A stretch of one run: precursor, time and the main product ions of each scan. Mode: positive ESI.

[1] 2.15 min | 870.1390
                     MZ    relative abundance %
               249.1094                     100
               250.1120                      14
               644.0103                      44
               645.0130                       8

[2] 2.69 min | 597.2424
                     MZ    relative abundance %
               215.1349                       3
               217.0766                       5
               301.1243                       3
               315.1522                       3
               331.1447                       3
               398.6653                       3
               403.1548                       6
               405.1523                       3
               407.0659                       2
               417.1764                       6
               430.2271                       3
               527.2466                       3
               537.1712                       2
               537.2333                       5
               577.6699                       2
               579.2213                       5
               597.2383                     100

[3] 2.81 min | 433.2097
                     MZ    relative abundance %
                84.0801                      12
               120.0791                       7
               129.1028                       7
               187.1496                       5
               213.1233                       9
               337.1859                       5
               431.1417                       7
               433.2039                     100

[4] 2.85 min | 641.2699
                     MZ    relative abundance %
               231.0944                       6
               251.1465                       6
               320.1502                       5
               350.0872                       5
               388.1998                       5
               484.1698                       7
               486.1805                       5
               490.5469                       5
               566.0645                       5
               602.0223                      11
               623.2453                       8
               641.2628                     100

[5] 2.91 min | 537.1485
                     MZ    relative abundance %
               129.1021                       4
               187.0075                       8
               205.0170                      76
               206.0233                       7
               223.0280                     100
               224.0276                       6
               241.0394                      89
               242.0439                       7
               243.0401                       3
               259.0495                      22
               371.0786                      36
               372.0863                       6
               389.0908                      22
               390.0924                       5

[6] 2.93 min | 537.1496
                     MZ    relative abundance %
                72.0786                       4
                84.0803                       6
                87.1028                       4
               110.0705                       5
               187.0061                      10
               200.1398                       4
               204.1216                       4
               205.0173                      56
               206.0183                       7
               207.0157                       6
               220.1068                       8
               222.9960                       5
               223.0272                     100
               224.0348                      13
               226.0486                       4
               226.1578                       5
               233.1623                       5
               241.0392                      85
               242.0476                       9
               243.0469                       4
               259.0546                      13
               260.0440                       5
               364.1456                       5
               370.1123                       4
               371.0798                      47
               376.1163                       4
               389.0943                      11
               389.1474                       5

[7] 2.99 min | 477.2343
                     MZ    relative abundance %
                86.0989                       9
               110.0693                       5
               114.0552                       5
               130.0876                       7
               136.0739                       9
               191.0796                       7
               211.1485                       6
               221.0959                       7
               243.1086                       7
               244.0591                       5
               253.0673                       7
               258.1148                       7
               267.0695                       5
               272.1145                       6
               279.1145                       8
               289.0564                       5
               309.0450                       7
               313.0624                       6
               323.0888                       8
               341.1062                       6
               355.0579                       5
               409.1921                       7
               474.1929                       6
               477.2294                     100

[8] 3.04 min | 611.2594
                     MZ    relative abundance %
               111.0418                       4
               129.1020                       5
               214.1277                       4
               249.1631                       4
               275.0413                       3
               347.1226                       5
               417.1723                      13
               418.1827                       4
               543.1297                       3
               611.2525                     100

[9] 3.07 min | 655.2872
                     MZ    relative abundance %
                87.0591                       4
               147.0789                       5
               157.1340                       5
               199.0933                       5
               245.0403                       6
               260.2018                       4
               326.9341                       4
               345.0673                       5
               372.1884                       4
               392.6695                       5
               512.1952                       4
               525.1581                       5
               595.2671                       4
               608.2335                       5
               610.0649                       4
               651.3446                       4
               655.2795                     100

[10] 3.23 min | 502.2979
                     MZ    relative abundance %
                72.0797                      10
                86.0965                       5
               109.0638                       3
               112.1149                       4
               136.0742                       4
               137.0574                      12
               148.1126                       4
               180.0999                       3
               235.1472                       6
               236.1288                     100
               237.1355                       8
               250.1418                       5
               253.1602                       5
               306.2229                       6
               307.2003                       8
               308.2102                       4
               324.2331                       6
               325.2340                       3
               362.1868                       3
               382.1208                       4
               405.1165                       4
               432.2164                       4
               485.2786                       5
               502.2920                      23

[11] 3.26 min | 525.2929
                     MZ    relative abundance %
               116.0688                      17
               129.1010                       6
               175.0820                       7
               213.1317                       7
               214.0577                       7
               247.0447                       6
               255.1088                       7
               265.1211                       6
               297.0706                       6
               298.1121                       6
               363.1461                       6
               370.2067                       7
               404.1422                       6
               525.2862                     100

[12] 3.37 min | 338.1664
                     MZ    relative abundance %
                81.0678                      21
                86.0966                      32
               120.0820                      31
               123.0098                      22
               166.0860                      30
               168.1058                      21
               180.1013                      34
               182.0494                      33
               207.0831                      30
               208.0658                      32
               210.0449                      25
               214.1059                      24
               237.0125                      21
               247.0852                      21
               252.0400                      25
               265.0855                     100
               280.1525                      23
               314.1444                      22
               318.1785                      26

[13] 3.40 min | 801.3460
                     MZ    relative abundance %
               137.0353                       6
               217.1056                      10
               249.1210                       6
               390.1027                       5
               412.1912                      29
               413.2030                       6
               581.6215                       6
               622.0336                       9
               801.3392                     100

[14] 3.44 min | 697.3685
                     MZ    relative abundance %
               133.0837                       1
               155.0721                       1
               156.0730                       1
               347.1600                       1
               356.9029                       1
               476.1739                       1
               504.5367                       1
               697.3610                     100

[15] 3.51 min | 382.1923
                     MZ    relative abundance %
                69.0336                       4
                84.0843                       4
               165.1333                       4
               180.0989                      11
               218.1177                       4
               225.0952                       4
               259.1234                       4
               260.1286                      11
               298.9865                       4
               347.1646                       6
               349.1852                       5
               379.6823                       6
               380.2343                       4
               382.1881                     100

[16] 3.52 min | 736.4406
                     MZ    relative abundance %
                89.0578                      19
                90.0609                      20
                99.0417                      16
               113.0583                      16
               116.0686                      18
               131.0708                      32
               133.0882                      39
               143.0715                      21
               155.0697                     100
               173.0840                      17
               177.1115                      34
               185.0843                      16
               199.0966                      28
               302.0950                      20
               304.1677                      16
               306.1561                      16
               375.1429                      16
               388.1991                      16
               453.1712                      16
               515.6523                      18
               644.0051                      29
               693.2206                      19
               719.3977                      28
               720.4060                      36
               733.2534                      24

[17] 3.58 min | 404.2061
                     MZ    relative abundance %
                99.0429                       7
               105.0032                       4
               120.0811                      11
               123.0474                       5
               126.0927                       9
               167.0740                       4
               180.1028                       8
               193.0997                       5
               256.1209                       4
               261.1311                       6
               264.1205                       5
               277.0965                       4
               284.1099                       4
               316.1225                       5
               331.1865                       6
               340.1302                       5
               366.1294                       4
               391.1941                       5
               401.1940                       7
               401.7081                       7
               404.2036                     100

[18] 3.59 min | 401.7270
                     MZ    relative abundance %
               116.0740                      15
               126.0907                      16
               127.0410                      12
               137.0596                      19
               165.1039                      15
               166.0854                      14
               193.0907                      12
               199.0246                      13
               215.0336                      21
               253.0704                      15
               261.0448                      15
               287.1543                      16
               291.1716                      21
               313.1468                      12
               319.1103                      14
               326.0993                      13
               327.0891                      24
               344.1652                      13
               355.0787                      15
               356.1173                      14
               357.0989                      68
               358.1073                      13
               362.6747                      12
               375.1127                     100
               393.1170                      15
               394.1345                      12
               400.1757                      15

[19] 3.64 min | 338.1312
                     MZ    relative abundance %
               122.0583                       3
               123.0454                      12
               124.0749                       6
               126.0904                       6
               136.0766                      23
               140.1046                       4
               150.0542                       9
               152.0696                       5
               164.0707                     100
               165.0758                      11
               166.0908                       3
               182.0821                      29
               183.0853                       5
               289.1535                       7
               290.1575                       4
               336.1389                       9

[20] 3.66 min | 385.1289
                     MZ    relative abundance %
               116.0699                       6
               123.0420                      10
               170.0944                       7
               178.1221                      17
               180.1016                     100
               181.1045                      22
               183.1492                      11
               205.1308                      39
               226.0432                      13
               274.0945                       7
               363.1183                       8
               383.1688                       6
               385.1234                       5

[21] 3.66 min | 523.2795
                     MZ    relative abundance %
                89.0591                       6
               111.0447                       6
               137.0567                       5
               177.0513                       6
               180.1008                      17
               218.0588                       9
               229.0347                       5
               232.0840                       7
               243.1223                       7
               246.0951                       6
               266.0549                       6
               287.1392                       7
               303.1729                      12
               304.0644                       5
               304.1737                      13
               334.1229                       6
               349.1505                       6
               377.1074                       5
               379.1472                       5
               393.2046                       5
               458.1978                       6
               463.1953                       6
               504.2254                       6
               505.2078                       5
               520.2713                      17
               520.7689                      19
               521.2022                       7
               523.2726                     100

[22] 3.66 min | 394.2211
                     MZ    relative abundance %
               110.0709                       4
               120.0808                       5
               124.0766                      22
               125.0780                       3
               138.0907                       4
               150.0909                       3
               167.0716                       8
               180.1026                     100
               181.1068                      15
               189.1412                       7
               190.1377                       5
               220.0344                       3
               222.0450                       4
               232.1008                       4
               240.0542                       4
               256.0527                       3
               303.1687                       3
               305.1815                       3

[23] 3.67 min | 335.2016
                     MZ    relative abundance %
               136.0754                       4
               164.0697                       5
               179.0701                       3
               180.0803                      20
               190.0658                       5
               192.0770                      10
               205.0772                       8
               206.0842                      18
               207.0914                     100
               208.0945                      12

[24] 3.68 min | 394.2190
                     MZ    relative abundance %
                58.9600                       3
                86.0969                       4
               100.0748                       4
               120.0778                       5
               121.0853                       4
               124.0756                      22
               125.0801                       5
               134.0981                       4
               138.0677                       4
               149.0237                       4
               149.0602                       9
               180.1018                     100
               181.1050                      18
               182.1030                       4
               189.1407                      14
               210.0475                       4
               232.1336                       4
               240.0480                       4
               248.1284                       4
               250.1622                       3
               267.1340                       3
               267.1684                       5
               271.1492                       4
               272.1280                       4
               303.1657                      10
               365.1837                       4

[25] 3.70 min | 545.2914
                     MZ    relative abundance %
                86.0952                       5
                97.0271                       4
               111.0451                       3
               173.0877                       4
               180.1022                       3
               182.0776                       3
               188.0668                       3
               239.0816                       4
               255.1289                       4
               261.1358                       4
               279.1297                       4
               329.1857                       3
               333.1050                       4
               334.1230                       3
               343.1346                       3
               356.1364                       3
               433.1404                       4
               447.2369                       3
               463.2666                       4
               485.1159                       4
               509.1382                       3
               528.2593                       3
               529.2557                       5
               530.2483                       3
               542.2734                      11
               542.7723                      11
               543.2933                       3
               545.2848                     100

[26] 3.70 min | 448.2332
                     MZ    relative abundance %
               116.0694                       7
               126.0927                       4
               133.0879                       4
               157.0160                       4
               166.0868                       4
               180.1003                      11
               218.0793                       4
               267.1665                       4
               268.1788                       4
               308.1136                       7
               309.1187                       5
               323.1377                       4
               341.1411                       6
               343.1534                      13
               359.1562                       8
               377.1695                       6
               387.1523                       8
               388.1464                       4
               400.1702                       5
               405.1647                       5
               423.1631                       4
               430.1715                       5
               431.2329                       5
               445.2233                      10
               445.3020                       4
               445.7175                       8
               446.2370                       5
               448.2266                     100

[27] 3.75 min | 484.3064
                     MZ    relative abundance %
                70.0656                      15
                79.0522                       7
               110.0722                      44
               111.0581                       7
               112.0854                       7
               129.0990                       6
               155.0835                       8
               156.0753                      13
               180.1072                       5
               183.1067                       5
               187.1075                       6
               200.0735                       8
               223.0990                       6
               236.0476                       6
               252.0990                       6
               253.1044                       5
               289.0879                       6
               304.1698                       6
               306.1804                       7
               344.1759                       6
               438.2982                      23
               439.2958                      11
               466.2929                      11
               482.2769                       8
               484.3052                     100

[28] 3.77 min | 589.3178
                     MZ    relative abundance %
                89.0589                       3
               133.0876                       6
               137.0594                       2
               155.0704                       4
               156.0739                       2
               199.0993                       2
               208.1013                       2
               217.1153                       6
               243.1284                       2
               261.1284                       2
               284.0964                       2
               301.1506                       2
               305.0975                       2
               327.1242                       2
               327.1590                       2
               327.2082                       2
               349.1749                       3
               355.1648                       2
               396.1604                       2
               437.2320                       2
               447.1538                       2
               578.3209                       2
               586.3008                      16
               586.7998                      10
               587.1825                       2
               587.2216                       2
               587.3099                       8
               589.3124                     100

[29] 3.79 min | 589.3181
                     MZ    relative abundance %
                99.0448                       2
               116.0700                       2
               129.0527                       4
               133.0849                       2
               137.0590                       3
               141.0497                       2
               157.0882                       4
               180.1025                       4
               203.0706                       2
               261.1303                       2
               268.1107                       2
               287.1067                       2
               287.1486                       3
               293.1804                       3
               299.1395                       2
               312.1381                       2
               345.1403                       2
               357.1376                       2
               411.0886                       2
               424.1036                       2
               466.2000                       2
               543.2968                       2
               586.0407                       3
               586.3015                      23
               586.8101                      12
               587.2589                       3
               587.3069                       4
               589.3120                     100

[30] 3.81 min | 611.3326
                     MZ    relative abundance %
                89.0595                       5
               133.0867                       3
               155.0724                       1
               177.1139                       1
               180.1010                       2
               243.1259                       2
               303.1827                       1
               305.1919                       1
               331.1802                       2
               341.1500                       2
               344.1723                       2
               349.1820                       2
               375.1961                       1
               393.2064                       2
               451.2049                       1
               466.2389                       1
               467.2419                       2
               482.2604                       1
               485.2417                       1
               564.1677                       1
               591.3146                       5
               592.3173                       2
               593.2574                       1
               600.8198                       2
               608.3184                      19
               608.8160                       9
               609.3265                      13
               611.3266                     100

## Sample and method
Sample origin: Homo sapiens
Instrument: maXis
Preparation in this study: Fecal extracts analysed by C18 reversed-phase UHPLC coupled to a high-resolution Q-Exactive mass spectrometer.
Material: feces
Clinical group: Crohn's disease
Project: IBD Severity Part 2 Human Samples
Tags: Human, IBD, Fecal, Serum
